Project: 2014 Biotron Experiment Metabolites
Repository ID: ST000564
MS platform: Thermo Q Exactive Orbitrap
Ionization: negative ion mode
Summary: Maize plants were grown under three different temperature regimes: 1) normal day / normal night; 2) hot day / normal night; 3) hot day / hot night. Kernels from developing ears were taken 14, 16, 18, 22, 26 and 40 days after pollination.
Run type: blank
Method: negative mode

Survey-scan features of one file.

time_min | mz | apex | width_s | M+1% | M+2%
14.13 | 863.5548 | 1.7e4 | 14 | - | -
14.15 | 89.0240 | 1.4e5 | 7 | - | -
14.15 | 365.2304 | 2.1e4 | 5 | - | -
14.15 | 112.9596 | 1.7e4 | 21 | - | -
14.16 | 267.1962 | 1.2e5 | 5 | 18 | -
14.17 | 291.1598 | 3.1e4 | 7 | - | -
14.17 | 197.0290 | 1.9e4 | 2 | - | -
14.17 | 335.1841 | 1.8e4 | 5 | - | -
14.17 | 142.9816 | 9.3e4 | 6 | - | -
14.17 | 112.9537 | 3.3e4 | 7 | - | -
14.18 | 98.9553 | 7.7e4 | 25 | - | -
14.18 | 112.9720 | 3.4e4 | 2 | - | -
14.18 | 229.1231 | 2.1e4 | 4 | - | -
14.19 | 129.0194 | 3.1e4 | 66 | - | -
14.20 | 339.2538 | 1.7e4 | 3 | - | -
14.20 | 501.1738 | 1.6e4 | 21 | - | -
14.21 | 90.9934 | 3.7e4 | 11 | - | -
14.22 | 142.0507 | 1.6e4 | 4 | - | -
14.22 | 141.0306 | 1.6e4 | 12 | - | -
14.23 | 296.2306 | 2.3e4 | 9 | - | -
14.24 | 145.9236 | 1.8e4 | 3 | - | -
14.25 | 89.0240 | 1.3e5 | 7 | - | -
14.25 | 594.9637 | 1.0e5 | 16 | 14 | -
14.25 | 307.1948 | 1.8e4 | 7 | - | -
14.25 | 100.9333 | 6.8e4 | 92 | - | -
14.25 | 821.5664 | 1.8e4 | 15 | - | -
14.25 | 247.1704 | 1.6e4 | 5 | - | -
14.26 | 293.2121 | 7.1e4 | 13 | - | -
14.26 | 361.2056 | 4.3e4 | 5 | 26 | -
14.27 | 120.9964 | 1.8e4 | 4 | - | -
14.27 | 426.9237 | 1.6e4 | 22 | - | -
14.28 | 113.0178 | 2.9e4 | 7 | - | -
14.28 | 87.0082 | 1.1e5 | 11 | - | -
14.28 | 142.9815 | 9.8e4 | 3 | - | -
14.29 | 112.9536 | 3.1e4 | 13 | - | -
14.29 | 90.9803 | 2.4e4 | 6 | - | -
14.29 | 405.1921 | 3.1e4 | 6 | - | -
14.31 | 271.2275 | 5.8e4 | 5 | 21 | -
14.32 | 340.2028 | 6.9e4 | 19 | - | -
14.32 | 116.0253 | 3.2e4 | 19 | - | -
14.32 | 407.1874 | 4.0e4 | 17 | 29 | -
14.32 | 291.1598 | 2.9e4 | 5 | - | -
14.33 | 142.9817 | 9.5e4 | 3 | - | -
14.33 | 96.9597 | 8.0e4 | 21 | - | -
14.34 | 281.2119 | 2.4e4 | 5 | - | -
14.34 | 834.6076 | 2.2e4 | 34 | - | -
14.35 | 142.9815 | 1.0e5 | 3 | - | -
14.35 | 265.1266 | 1.7e5 | 5 | 16 | 5
14.35 | 194.0768 | 3.0e4 | 4 | - | -
14.36 | 381.2258 | 1.8e4 | 2 | - | -
14.38 | 314.2415 | 2.0e4 | 6 | - | -
14.39 | 299.2589 | 8.2e4 | 8 | - | -
14.39 | 98.9553 | 6.9e4 | 20 | - | -
14.39 | 224.9991 | 2.0e4 | 15 | - | -
14.40 | 142.9815 | 9.1e4 | 3 | - | -
14.41 | 113.0179 | 2.7e4 | 2 | - | -
14.41 | 977.5820 | 2.1e4 | 15 | - | -
14.41 | 140.9805 | 1.7e4 | 6 | - | -
14.41 | 341.1956 | 1.6e4 | 17 | - | -
14.41 | 141.0192 | 2.2e4 | 26 | - | -
14.41 | 92.0249 | 1.7e4 | 7 | - | -
14.42 | 235.1699 | 2.1e4 | 5 | - | -
14.42 | 358.1659 | 1.7e4 | 4 | - | -
14.44 | 239.0670 | 1.4e5 | 5 | - | -
14.44 | 91.0259 | 2.5e4 | 8 | - | -
14.44 | 113.0168 | 3.1e4 | 2 | - | -
14.45 | 92.0064 | 1.7e5 | 6 | - | -
14.45 | 307.1950 | 1.5e5 | 6 | - | -
14.45 | 976.5843 | 3.0e4 | 22 | - | -
14.45 | 449.2192 | 2.4e4 | 4 | - | -
14.45 | 140.9861 | 1.2e5 | 5 | - | -
14.45 | 240.0708 | 1.8e4 | 5 | - | -
14.45 | 335.1840 | 1.8e4 | 4 | - | -
14.46 | 112.9538 | 2.7e4 | 5 | - | -
14.46 | 262.9758 | 1.9e4 | 20 | - | -
14.46 | 267.1962 | 6.7e4 | 6 | 20 | -
14.46 | 308.1984 | 2.3e4 | 7 | - | -
14.46 | 90.9801 | 2.2e4 | 6 | - | -
14.46 | 223.0456 | 1.8e4 | 3 | - | -
14.49 | 281.2120 | 2.1e4 | 9 | - | -
14.51 | 425.2575 | 1.1e5 | 5 | 28 | -
14.51 | 342.2281 | 1.6e4 | 5 | - | -
14.51 | 975.5836 | 4.8e4 | 26 | - | -
14.52 | 89.0240 | 1.4e5 | 12 | - | -
14.52 | 988.6186 | 6.0e4 | 30 | - | -
14.53 | 469.2831 | 5.6e4 | 5 | 33 | -
14.55 | 100.9606 | 5.3e4 | 74 | - | -
14.55 | 87.0082 | 9.8e4 | 25 | - | -
14.55 | 90.9937 | 3.4e4 | 42 | - | -
14.56 | 89.0240 | 1.3e5 | 2 | - | -
14.56 | 112.9536 | 2.9e4 | 2 | - | -
14.56 | 90.9801 | 2.2e4 | 3 | - | -
14.56 | 139.0036 | 1.8e4 | 4 | - | -
14.56 | 112.9722 | 4.5e4 | 11 | - | -
14.56 | 513.3101 | 2.2e4 | 5 | - | -
14.57 | 142.9815 | 1.0e5 | 11 | - | -
14.58 | 300.2621 | 1.7e4 | 4 | - | -
14.61 | 257.2123 | 4.9e4 | 5 | - | -
14.61 | 286.9438 | 4.6e4 | 5 | 11 | 81
14.61 | 171.0662 | 1.7e4 | 2 | - | -
14.62 | 113.0170 | 2.8e4 | 3 | - | -
14.62 | 243.1962 | 2.1e4 | 17 | - | -
14.62 | 381.2257 | 1.6e4 | 5 | - | -
14.63 | 313.2386 | 9.2e4 | 8 | 26 | -
14.63 | 269.2116 | 6.5e4 | 6 | 21 | -
14.64 | 93.0075 | 7.6e4 | 23 | - | -
14.64 | 218.9858 | 1.9e4 | 8 | - | -
14.64 | 271.2275 | 1.8e4 | 7 | - | -
14.65 | 104.9536 | 8.5e4 | 88 | - | -
14.65 | 112.9537 | 2.7e4 | 4 | - | -
14.66 | 96.9597 | 6.8e4 | 4 | - | -
14.67 | 283.1914 | 1.6e4 | 6 | - | -
14.67 | 110.0358 | 1.8e4 | 3 | - | -
14.69 | 159.0298 | 1.7e4 | 7 | - | -
14.69 | 140.9861 | 1.4e5 | 2 | - | -
14.70 | 89.0239 | 1.4e5 | 10 | - | -
14.70 | 308.2228 | 3.0e4 | 4 | - | -
14.70 | 110.0245 | 1.6e4 | 7 | - | -
14.71 | 253.1265 | 9.9e4 | 7 | 21 | 9
14.71 | 197.0290 | 1.8e4 | 8 | - | -
14.72 | 255.1966 | 2.5e4 | 5 | - | -
14.72 | 431.2021 | 2.2e4 | 5 | - | -
14.72 | 363.2148 | 6.3e4 | 5 | 22 | -
14.72 | 98.9553 | 5.8e4 | 4 | - | -
14.72 | 113.0171 | 2.8e4 | 6 | - | -
14.73 | 140.9861 | 1.2e5 | 2 | - | -
14.73 | 277.1439 | 3.1e4 | 6 | - | -
14.73 | 281.2119 | 2.3e4 | 7 | - | -
14.74 | 341.2332 | 4.0e4 | 5 | - | -
14.76 | 140.9861 | 1.3e5 | 5 | - | -
14.77 | 445.2987 | 8.2e4 | 15 | 30 | -
14.77 | 112.9540 | 2.8e4 | 2 | - | -
14.77 | 487.1946 | 1.9e4 | 9 | - | -
14.77 | 120.9964 | 1.7e4 | 5 | - | -
14.77 | 903.5147 | 2.6e4 | 44 | - | -
14.79 | 112.9546 | 2.3e4 | 2 | - | -
14.79 | 98.9553 | 6.6e4 | 9 | - | -
14.79 | 513.2864 | 1.6e4 | 10 | - | -
14.80 | 142.9816 | 1.2e5 | 9 | - | -
14.80 | 311.1682 | 1.7e4 | 9 | - | -
14.80 | 181.0714 | 7.5e4 | 281 | - | -
14.80 | 100.9606 | 5.9e4 | 12 | - | -
14.80 | 308.2228 | 3.3e4 | 5 | - | -
14.80 | 113.0172 | 2.7e4 | 7 | - | -
14.80 | 91.0261 | 2.3e4 | 6 | - | -
14.80 | 924.5943 | 1.8e4 | 2 | - | -
14.80 | 888.5511 | 1.7e4 | 5 | - | -
14.82 | 351.2211 | 7.3e4 | 5 | 21 | -
14.83 | 902.5115 | 7.1e4 | 65 | - | -
14.83 | 333.2194 | 4.9e4 | 11 | - | -
14.84 | 473.0333 | 2.9e4 | 5 | - | -
14.84 | 475.0294 | 1.9e4 | 4 | - | -
14.84 | 234.1497 | 1.8e4 | 4 | - | -
14.85 | 901.5049 | 1.4e5 | 79 | - | -
14.85 | 177.0402 | 2.7e4 | 26 | - | -
14.86 | 969.4925 | 4.6e4 | 48 | - | -
14.86 | 254.0434 | 1.9e4 | 2 | - | -
14.86 | 431.2020 | 1.8e4 | 3 | - | -
14.88 | 142.9815 | 1.2e5 | 10 | - | -
14.88 | 112.9724 | 3.8e4 | 17 | - | -
14.88 | 363.2145 | 5.2e4 | 6 | - | -
14.89 | 824.5446 | 2.3e4 | 46 | - | -
14.90 | 862.5530 | 6.6e4 | 104 | 38 | -
14.90 | 106.0408 | 5.5e4 | 1 | - | -
14.90 | 124.0514 | 3.4e4 | 1 | - | -
14.90 | 134.0361 | 2.2e4 | 2 | - | -
14.90 | 109.0405 | 2.1e4 | 3 | - | -
14.90 | 197.0290 | 1.7e4 | 6 | - | -
14.91 | 285.2069 | 1.7e4 | 7 | - | -
14.92 | 337.1990 | 2.8e4 | 4 | - | -
14.92 | 335.2174 | 1.7e4 | 5 | - | -
14.93 | 835.5258 | 1.8e5 | 82 | - | -
14.93 | 269.2116 | 1.1e5 | 5 | 20 | -
14.94 | 140.9861 | 1.4e5 | 11 | - | -
14.94 | 225.0614 | 3.6e4 | 232 | - | -
14.94 | 644.9604 | 6.3e4 | 19 | 19 | -
14.95 | 395.2462 | 3.8e4 | 5 | 23 | -
14.95 | 821.5664 | 2.7e4 | 14 | - | -
14.95 | 814.5979 | 1.7e4 | 15 | - | -
14.95 | 479.0811 | 1.0e5 | 6 | 27 | -
14.95 | 345.1854 | 3.0e4 | 4 | - | -
14.96 | 475.0300 | 1.9e4 | 6 | - | -
14.97 | 239.0597 | 5.3e4 | 6 | - | -
14.98 | 87.0082 | 9.7e4 | 17 | - | -
14.98 | 970.4956 | 2.5e4 | 40 | - | -
14.98 | 165.0407 | 2.4e4 | 10 | - | -
14.98 | 770.5710 | 2.0e4 | 5 | - | -
14.98 | 283.2276 | 1.7e4 | 6 | - | -
14.98 | 929.5374 | 2.0e4 | 10 | - | -
14.99 | 113.0169 | 2.6e4 | 7 | - | -
14.99 | 321.2104 | 1.7e5 | 7 | 19 | -
14.99 | 389.1978 | 1.8e4 | 5 | - | -
15.00 | 118.9925 | 3.0e4 | 154 | - | -
15.01 | 112.9546 | 2.3e4 | 2 | - | -
15.02 | 872.5626 | 2.6e4 | 33 | - | -
15.02 | 98.9553 | 6.8e4 | 12 | - | -
15.03 | 822.5620 | 1.7e4 | 3 | - | -
15.03 | 765.5157 | 1.6e4 | 22 | - | -
15.04 | 91.0044 | 1.0e5 | 4 | - | -
15.04 | 281.2119 | 2.4e4 | 3 | - | -
15.05 | 100.9606 | 6.9e4 | 15 | - | -
15.05 | 836.5299 | 4.6e4 | 74 | - | -
15.05 | 313.2387 | 2.2e4 | 10 | - | -
15.05 | 218.9858 | 2.0e4 | 1 | - | -
15.05 | 112.9723 | 4.1e4 | 8 | - | -
15.05 | 165.0193 | 1.6e4 | 5 | - | -
15.06 | 367.2848 | 1.7e4 | 4 | - | -
15.08 | 249.1494 | 1.3e5 | 5 | 16 | -
15.08 | 142.9814 | 1.1e5 | 2 | - | -
15.08 | 111.0082 | 3.1e4 | 3 | - | -
15.08 | 317.1368 | 1.7e4 | 5 | - | -
15.09 | 861.5482 | 1.3e5 | 113 | - | -
15.09 | 113.0164 | 2.1e4 | 2 | - | -
15.10 | 100.9605 | 6.1e4 | 3 | - | -
15.10 | 818.5915 | 2.2e4 | 14 | - | -
15.11 | 959.5972 | 4.9e4 | 18 | 59 | -
15.12 | 144.9771 | 6.1e4 | 60 | - | -
15.12 | 112.9546 | 2.2e4 | 5 | - | -
15.12 | 118.9240 | 4.0e4 | 126 | - | -
15.12 | 539.1287 | 2.7e4 | 60 | - | -
15.13 | 91.0260 | 2.2e4 | 3 | - | -
15.13 | 813.4895 | 1.7e4 | 6 | - | -
15.13 | 113.0173 | 2.6e4 | 9 | - | -
15.13 | 187.0976 | 1.7e4 | 7 | - | -
15.13 | 126.0309 | 1.7e4 | 5 | - | -
15.14 | 172.9575 | 2.9e4 | 43 | - | -
15.14 | 852.4877 | 2.1e4 | 23 | - | -
15.14 | 503.2025 | 1.8e4 | 2 | - | -
15.14 | 772.4659 | 2.6e4 | 37 | - | -
15.14 | 791.5994 | 1.6e4 | 5 | - | -
15.17 | 140.9861 | 1.4e5 | 17 | - | -
15.17 | 850.4841 | 1.3e5 | 52 | - | -
15.19 | 100.9606 | 7.3e4 | 9 | - | -
15.19 | 311.2227 | 4.0e4 | 6 | 25 | -
15.19 | 831.5066 | 2.5e4 | 10 | - | -
15.19 | 155.0210 | 1.8e4 | 2 | - | -
15.20 | 919.4749 | 2.3e4 | 23 | - | -
15.20 | 218.9634 | 1.9e4 | 2 | - | -
15.20 | 271.2275 | 1.7e5 | 5 | 18 | -
15.20 | 607.4211 | 1.1e5 | 14 | - | -
15.20 | 112.9724 | 4.0e4 | 18 | - | -
15.20 | 738.5067 | 1.9e4 | 5 | - | -
15.21 | 96.9597 | 5.6e4 | 39 | - | -
15.21 | 142.9960 | 5.2e4 | 100 | - | -
15.21 | 339.2152 | 2.8e4 | 5 | - | -
15.21 | 227.0773 | 2.1e4 | 25 | - | -
15.22 | 717.5163 | 6.6e4 | 47 | - | -
15.23 | 851.4850 | 6.8e4 | 48 | - | -
15.23 | 144.9771 | 6.3e4 | 8 | - | -
15.23 | 918.4717 | 4.6e4 | 50 | - | -
15.23 | 742.5302 | 2.8e4 | 17 | - | -
15.23 | 471.1997 | 2.0e4 | 5 | - | -
15.24 | 144.9234 | 9.1e4 | 59 | - | -
15.24 | 308.9159 | 2.0e4 | 3 | - | -
15.24 | 608.4236 | 4.0e4 | 13 | - | -
15.25 | 89.0239 | 1.6e5 | 36 | 3 | -
15.25 | 363.2147 | 3.7e4 | 6 | - | -
15.26 | 341.2334 | 1.6e4 | 3 | - | -
15.26 | 337.1992 | 4.6e4 | 5 | 23 | -
15.27 | 113.0170 | 2.8e4 | 4 | - | -
15.27 | 296.2305 | 4.4e4 | 6 | - | -
15.27 | 326.1887 | 3.7e4 | 6 | - | -
15.28 | 87.0082 | 8.5e4 | 50 | - | -
15.29 | 92.0064 | 1.3e5 | 14 | - | -
15.29 | 741.5280 | 7.6e4 | 46 | - | -
15.29 | 538.1265 | 6.4e4 | 102 | - | -
15.29 | 174.0017 | 2.1e4 | 9 | - | -
15.29 | 814.5973 | 1.8e4 | 9 | - | -
15.29 | 770.5687 | 1.7e4 | 9 | - | -
15.30 | 96.9692 | 1.4e5 | 14 | - | -
15.30 | 142.9815 | 1.4e5 | 13 | - | -
15.30 | 184.9841 | 1.8e4 | 7 | - | -
15.31 | 140.9861 | 1.4e5 | 5 | - | -
15.31 | 114.0194 | 1.7e4 | 4 | - | -
15.32 | 487.1945 | 2.4e4 | 23 | - | -
15.32 | 125.0243 | 1.8e4 | 2 | - | -
15.33 | 809.5164 | 3.3e4 | 62 | - | -
15.33 | 808.5122 | 2.6e4 | 36 | - | -
15.34 | 611.1584 | 2.2e4 | 5 | 45 | -
15.34 | 93.0075 | 7.5e4 | 20 | - | -
15.35 | 100.9607 | 7.3e4 | 4 | - | -
15.35 | 831.5054 | 2.3e4 | 2 | - | -
15.35 | 98.9553 | 6.8e4 | 14 | - | -
15.35 | 332.0600 | 1.9e4 | 8 | - | -
15.37 | 113.0171 | 2.7e4 | 7 | - | -
15.38 | 740.5235 | 1.7e5 | 51 | - | -
15.38 | 140.9861 | 1.5e5 | 7 | - | -
15.38 | 785.5046 | 1.9e4 | 1 | - | -
15.40 | 962.6145 | 8.3e4 | 25 | - | -
15.40 | 900.5863 | 6.1e4 | 109 | - | -
15.41 | 142.9816 | 1.3e5 | 6 | - | -
15.41 | 816.6128 | 1.8e4 | 5 | - | -
15.42 | 924.5944 | 1.6e4 | 6 | - | -
15.42 | 961.6096 | 1.5e5 | 24 | - | -
15.42 | 719.4865 | 1.7e4 | 3 | - | -
15.43 | 112.9534 | 2.8e4 | 9 | - | -
15.44 | 162.9823 | 1.2e5 | 298 | - | -
15.44 | 100.9606 | 8.3e4 | 7 | - | -
15.44 | 90.9800 | 2.0e4 | 9 | - | -
15.44 | 297.2433 | 8.8e4 | 6 | 23 | -
15.45 | 142.9960 | 5.5e4 | 27 | - | -
15.45 | 365.2304 | 1.8e4 | 5 | - | -
15.45 | 113.0105 | 1.6e4 | 8 | - | -
15.45 | 511.0076 | 3.2e4 | 4 | - | -
15.45 | 509.0102 | 3.1e4 | 5 | - | -
15.45 | 113.0183 | 1.8e4 | 4 | - | -
15.46 | 963.6168 | 3.0e4 | 21 | - | -
15.46 | 246.0982 | 2.1e4 | 8 | - | -
15.46 | 155.0211 | 1.8e4 | 13 | - | -
15.46 | 778.5599 | 2.7e4 | 65 | - | -
15.48 | 854.5922 | 2.8e4 | 34 | - | -
15.48 | 619.4205 | 2.3e4 | 10 | - | -
15.48 | 144.9771 | 7.1e4 | 21 | - | -
15.48 | 926.6112 | 1.8e4 | 2 | - | -
15.49 | 675.0749 | 2.4e4 | 4 | 46 | -
15.49 | 859.6870 | 1.9e4 | 12 | 41 | -
15.50 | 113.0169 | 2.5e4 | 3 | - | -
15.51 | 96.9692 | 1.3e5 | 24 | - | -
15.51 | 431.2017 | 1.8e4 | 5 | - | -
15.52 | 144.9234 | 8.2e4 | 29 | - | -
15.52 | 860.6357 | 2.9e4 | 60 | - | -
15.52 | 92.0064 | 1.4e5 | 5 | - | -
15.52 | 332.0601 | 1.6e4 | 5 | - | -
15.53 | 98.9553 | 6.9e4 | 11 | - | -
15.53 | 363.2148 | 4.7e4 | 6 | 26 | -
15.53 | 503.2027 | 2.0e4 | 17 | - | -
15.53 | 100.9606 | 7.3e4 | 2 | - | -
15.55 | 100.9333 | 5.4e4 | 24 | - | -
15.55 | 858.6756 | 2.8e4 | 74 | - | -
15.55 | 988.6303 | 1.8e4 | 8 | - | -
15.55 | 296.2304 | 5.5e4 | 5 | - | -
15.55 | 239.0597 | 1.6e4 | 5 | - | -
15.56 | 822.5622 | 1.7e4 | 13 | - | -
15.56 | 328.9033 | 1.7e4 | 4 | - | -
15.57 | 356.1864 | 1.0e5 | 5 | 30 | -
15.58 | 140.9861 | 1.6e5 | 6 | - | -
15.58 | 143.0349 | 2.2e4 | 14 | - | -
15.58 | 100.9672 | 1.7e4 | 12 | - | -
15.59 | 200.0565 | 2.4e4 | 36 | - | -
15.59 | 89.0240 | 1.6e5 | 17 | - | -
15.59 | 142.9816 | 1.3e5 | 16 | - | -
15.59 | 100.9607 | 7.9e4 | 3 | - | -
15.59 | 98.9715 | 4.7e4 | 62 | - | -
15.59 | 968.5761 | 2.7e4 | 28 | 42 | -
15.59 | 165.0192 | 1.7e4 | 10 | - | -
15.60 | 834.6095 | 3.0e4 | 24 | - | -
15.60 | 309.1452 | 1.9e4 | 9 | - | -
15.60 | 220.1468 | 1.6e4 | 4 | - | -
15.60 | 113.0169 | 2.6e4 | 3 | - | -
15.61 | 751.0748 | 1.1e5 | 8 | 41 | 23
15.61 | 224.9991 | 1.9e4 | 25 | - | -
15.62 | 100.9607 | 7.8e4 | 1 | - | -
15.62 | 499.2105 | 5.0e4 | 63 | - | -
15.62 | 694.9561 | 4.5e4 | 20 | - | -
15.62 | 387.1557 | 4.2e4 | 5 | - | -
15.62 | 791.5994 | 1.9e4 | 19 | - | -
15.63 | 112.9822 | 6.2e4 | 60 | - | -
15.63 | 112.9724 | 4.8e4 | 16 | - | -
15.63 | 106.0408 | 3.4e4 | 6 | - | -
15.63 | 819.0607 | 1.6e4 | 3 | - | -
15.63 | 112.9537 | 2.6e4 | 4 | - | -
15.63 | 90.9802 | 1.9e4 | 4 | - | -
15.65 | 857.6098 | 4.8e4 | 67 | - | -
15.65 | 141.0193 | 1.8e4 | 14 | - | -
15.66 | 987.6245 | 2.7e4 | 25 | - | -
15.66 | 100.9607 | 6.5e4 | 2 | - | -
15.66 | 810.5220 | 1.7e4 | 10 | - | -
15.67 | 113.0170 | 2.7e4 | 4 | - | -
15.67 | 806.5847 | 2.4e4 | 34 | - | -
15.67 | 184.9839 | 1.6e4 | 3 | - | -
15.67 | 89.0240 | 1.5e5 | 5 | - | -
15.67 | 500.2144 | 1.6e4 | 9 | - | -
15.69 | 789.5857 | 2.8e4 | 85 | - | -
15.70 | 673.0962 | 2.0e4 | 6 | 48 | -
15.70 | 113.0176 | 2.5e4 | 1 | - | -
15.70 | 901.5925 | 2.2e4 | 27 | - | -
15.72 | 112.9541 | 2.6e4 | 7 | - | -
15.73 | 827.5637 | 5.9e4 | 118 | - | -
15.74 | 845.6117 | 2.3e4 | 52 | - | -
15.74 | 696.4687 | 1.8e4 | 4 | - | -
15.76 | 590.9956 | 2.2e4 | 6 | - | -
15.76 | 588.9978 | 2.0e4 | 5 | - | -
15.77 | 142.9815 | 1.3e5 | 6 | - | -
15.78 | 89.0239 | 1.4e5 | 5 | - | -
15.78 | 626.9716 | 1.8e4 | 3 | - | -
15.78 | 100.9671 | 1.7e4 | 2 | - | -
15.79 | 326.2334 | 3.2e4 | 5 | - | -
15.79 | 113.0178 | 2.8e4 | 7 | - | -
15.79 | 91.0264 | 1.9e4 | 6 | - | -
15.80 | 925.5087 | 7.0e4 | 19 | 53 | 24
15.81 | 98.9553 | 7.6e4 | 23 | - | -
15.81 | 90.9800 | 2.1e4 | 13 | - | -
15.81 | 142.0507 | 1.6e4 | 5 | - | -
15.82 | 183.9917 | 1.9e4 | 14 | - | -
15.83 | 113.0164 | 2.1e4 | 3 | - | -
15.83 | 112.9533 | 2.9e4 | 12 | - | -
15.83 | 313.0783 | 2.7e4 | 6 | - | -
15.83 | 822.5623 | 1.8e4 | 2 | - | -
15.84 | 123.0563 | 2.6e4 | 5 | - | -
15.84 | 239.0597 | 5.1e4 | 7 | - | -
